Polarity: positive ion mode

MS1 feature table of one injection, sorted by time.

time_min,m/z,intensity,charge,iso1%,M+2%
17.44,521.477,3.3e1,-,-,-
17.44,756.708,2.7e1,-,-,-
17.44,355.272,2.3e1,-,-,-
17.44,787.807,2.1e1,-,-,-
17.44,727.662,2.1e1,-,-,-
17.45,619.579,8.0e1,-,-,-
17.45,498.894,7.3e1,-,-,-
17.45,603.546,7.1e1,-,-,-
17.45,647.606,7.0e1,-,-,-
17.45,510.489,6.7e1,-,-,-
17.45,645.591,6.6e1,-,-,-
17.45,617.563,6.5e1,-,-,-
17.45,549.512,5.7e1,-,-,-
17.45,528.525,3.7e1,-,-,-
17.45,639.654,3.7e1,-,-,-
17.46,534.489,7.1e1,-,-,-
17.46,589.528,6.8e1,-,-,-
17.46,603.540,6.2e1,-,-,-
17.46,523.483,4.1e1,-,-,-
17.46,699.629,3.7e1,-,-,-
17.46,728.664,3.6e1,-,-,-
17.47,633.592,8.0e1,-,-,-
17.47,574.521,7.9e1,-,-,-
17.47,611.617,5.7e1,-,-,-
17.47,506.464,4.1e1,-,-,-
17.47,544.462,3.6e1,-,-,-
17.47,493.434,2.4e1,-,-,-
17.47,738.671,2.2e1,-,-,-
17.47,768.716,1.7e1,-,-,-
17.48,686.635,7.3e1,-,-,-
17.48,566.882,7.1e1,-,-,-
17.48,600.538,6.4e1,-,-,-
17.48,838.814,4.9e1,-,-,-
17.48,689.663,4.3e1,-,-,-
17.48,709.661,3.9e1,-,-,-
17.48,425.352,3.7e1,-,-,-
17.48,393.291,3.0e1,-,-,-
17.48,605.888,2.6e1,-,-,-
17.48,468.447,2.4e1,-,-,-
17.48,464.409,2.0e1,-,-,-
17.49,635.608,8.2e1,-,-,-
17.49,551.526,6.8e1,-,-,-
17.49,684.615,6.5e1,-,-,-
17.49,734.757,6.2e1,-,-,-
17.49,572.504,5.6e1,-,-,-
17.49,546.485,5.5e1,-,-,-
17.49,429.301,2.7e1,-,-,-
17.49,481.439,1.8e1,-,-,-
17.49,450.384,1.7e1,-,-,-
17.50,593.570,7.7e1,-,-,-
17.50,649.619,7.2e1,-,-,-
17.50,567.543,6.5e1,-,-,-
17.50,702.655,6.4e1,-,-,-
17.50,706.694,5.8e1,-,-,-
17.50,569.564,5.5e1,-,-,-
17.50,675.638,5.3e1,-,-,-
17.50,696.628,5.2e1,-,-,-
17.50,679.676,4.7e1,-,-,-
17.50,938.740,2.5e1,-,-,-
17.50,470.464,2.5e1,-,-,-
17.50,877.826,2.4e1,-,-,-
17.50,499.500,1.9e1,-,-,-
17.50,651.866,1.8e1,-,-,-
17.50,617.555,7.4e1,-,-,-
17.50,553.530,6.1e1,-,-,-
17.50,629.565,5.8e1,-,-,-
17.50,716.680,5.2e1,-,-,-
17.50,671.599,5.0e1,-,-,-
17.50,708.490,4.7e1,-,-,-
17.50,518.457,3.5e1,-,-,-
17.50,654.670,3.4e1,-,-,-
17.50,544.477,3.3e1,-,-,-
17.50,802.780,3.3e1,-,-,-
17.50,673.879,3.3e1,-,-,-
17.50,494.451,3.2e1,-,-,-
17.50,505.443,2.7e1,-,-,-
17.50,727.674,2.2e1,-,-,-
17.50,339.336,1.9e1,-,-,-
17.51,577.537,7.9e1,-,-,-
17.51,667.672,3.1e1,-,-,-
17.51,740.655,2.7e1,-,-,-
17.51,462.392,1.8e1,-,-,-
17.51,909.783,1.3e1,-,-,-
17.51,557.581,1.3e1,-,-,-
17.52,637.619,7.7e1,-,-,-
17.52,670.612,6.7e1,-,-,-
17.52,657.584,5.5e1,-,-,-
17.52,508.478,5.3e1,-,-,-
17.52,611.620,4.9e1,-,-,-
17.52,974.808,3.1e1,-,-,-
17.53,690.673,8.2e1,-,-,-
17.53,614.553,6.6e1,-,-,-
17.53,570.579,5.5e1,-,-,-
17.53,687.629,5.4e1,-,-,-
17.53,597.598,5.0e1,-,-,-
17.53,557.451,4.9e1,-,-,-
17.53,732.727,4.5e1,-,-,-
17.53,744.713,4.4e1,-,-,-
17.53,521.471,3.8e1,-,-,-
17.53,685.624,3.7e1,-,-,-
17.53,721.723,3.3e1,-,-,-
17.53,492.435,3.3e1,-,-,-
17.53,243.939,3.1e1,-,-,-
17.53,504.434,2.5e1,-,-,-
17.54,508.472,6.1e1,-,-,-
17.54,655.585,5.3e1,-,-,-
17.54,669.592,4.9e1,-,-,-
17.54,627.545,4.6e1,-,-,-
17.55,642.576,7.3e1,-,-,-
17.55,600.535,7.1e1,-,-,-
17.55,714.662,4.8e1,-,-,-
17.55,413.265,4.7e1,-,-,-
17.55,518.449,4.4e1,-,-,-
17.55,506.459,3.7e1,-,-,-
17.55,129.986,3.2e1,-,-,-
17.55,115.084,7.0e1,-,-,-
17.55,661.615,6.1e1,-,-,-
17.55,617.568,6.1e1,-,-,-
17.55,730.682,4.8e1,-,-,-
17.55,677.652,4.4e1,-,-,-
17.55,703.658,3.8e1,-,-,-
17.55,613.522,3.3e1,-,-,-
17.55,452.409,2.1e1,-,-,-
17.56,536.507,7.8e1,-,-,-
17.56,647.616,7.5e1,-,-,-
17.56,577.527,6.0e1,-,-,-
17.56,541.540,3.8e1,-,-,-
17.56,605.899,2.9e1,-,-,-
17.56,481.439,1.8e1,-,-,-
17.56,435.339,1.4e1,-,-,-
17.57,540.545,7.8e1,-,-,-
17.57,685.429,7.7e1,-,-,-
17.57,572.503,5.1e1,-,-,-
17.57,665.667,5.0e1,-,-,-
17.57,708.684,4.6e1,-,-,-
17.57,547.481,4.0e1,-,-,-
17.57,338.340,3.5e1,-,-,-
17.57,763.526,2.9e1,-,-,-
17.59,100.110,6.8e1,-,-,-
17.59,447.898,3.2e1,-,-,-
17.59,515.881,2.3e1,-,-,-
17.59,945.822,2.0e1,-,-,-
17.59,393.300,2.0e1,-,-,-
17.60,157.081,5.1e1,-,-,-
17.60,102.125,4.5e1,-,-,-
17.60,710.639,4.3e1,-,-,-
17.60,393.288,2.1e1,-,-,-
17.60,495.447,1.8e1,-,-,-
17.61,545.468,3.3e1,-,-,-
17.61,105.951,3.1e1,-,-,-
17.61,584.487,2.7e1,-,-,-
17.61,711.618,2.0e1,-,-,-
17.61,532.470,5.0e1,-,-,-
17.61,870.761,4.8e1,-,-,-
17.61,605.890,3.9e1,-,-,-
17.61,726.672,3.7e1,-,-,-
17.61,877.834,3.2e1,-,-,-
17.61,758.748,2.7e1,-,-,-
17.61,1278.673,1.9e1,-,-,-
17.61,687.406,1.7e1,-,-,-
17.62,469.920,5.7e1,-,-,-
17.62,754.709,1.9e1,-,-,-
17.63,720.710,4.5e1,-,-,-
17.63,537.902,3.7e1,-,-,-
17.64,1110.758,6.1e1,-,-,-
17.64,686.635,5.4e1,-,-,-
17.64,1074.719,4.6e1,-,-,-
17.64,809.843,3.3e1,-,-,-
17.64,583.864,2.8e1,-,-,-
17.64,1081.792,2.8e1,-,-,-
17.64,1450.671,2.7e1,-,-,-
17.64,713.642,2.6e1,-,-,-
17.64,1195.755,2.4e1,-,-,-
17.64,727.643,2.3e1,-,-,-
17.64,940.786,1.9e1,-,-,-
17.64,270.972,1.5e1,-,-,-
17.65,974.799,7.7e1,-,-,-
17.65,1042.781,7.2e1,-,-,-
17.65,574.525,5.8e1,-,-,-
17.65,691.660,4.7e1,-,-,-
17.65,741.868,4.4e1,-,-,-
17.65,938.740,4.3e1,-,-,-
17.65,611.626,4.2e1,-,-,-
17.65,1314.726,3.3e1,-,-,-
17.65,1382.713,3.3e1,-,-,-
17.65,478.426,2.8e1,-,-,-
17.65,530.452,2.6e1,-,-,-
17.66,643.572,6.6e1,-,-,-
17.66,619.587,6.3e1,-,-,-
17.66,684.629,5.5e1,-,-,-
17.66,802.774,5.4e1,-,-,-
17.66,1178.752,4.6e1,-,-,-
17.66,1006.721,4.4e1,-,-,-
17.66,520.480,4.2e1,-,-,-
17.66,587.520,4.1e1,-,-,-
17.66,498.497,3.8e1,-,-,-
17.66,803.808,1.9e1,-,-,-
17.66,909.775,1.8e1,-,-,-
17.66,706.694,6.4e1,-,-,-
17.66,734.768,6.2e1,-,-,-
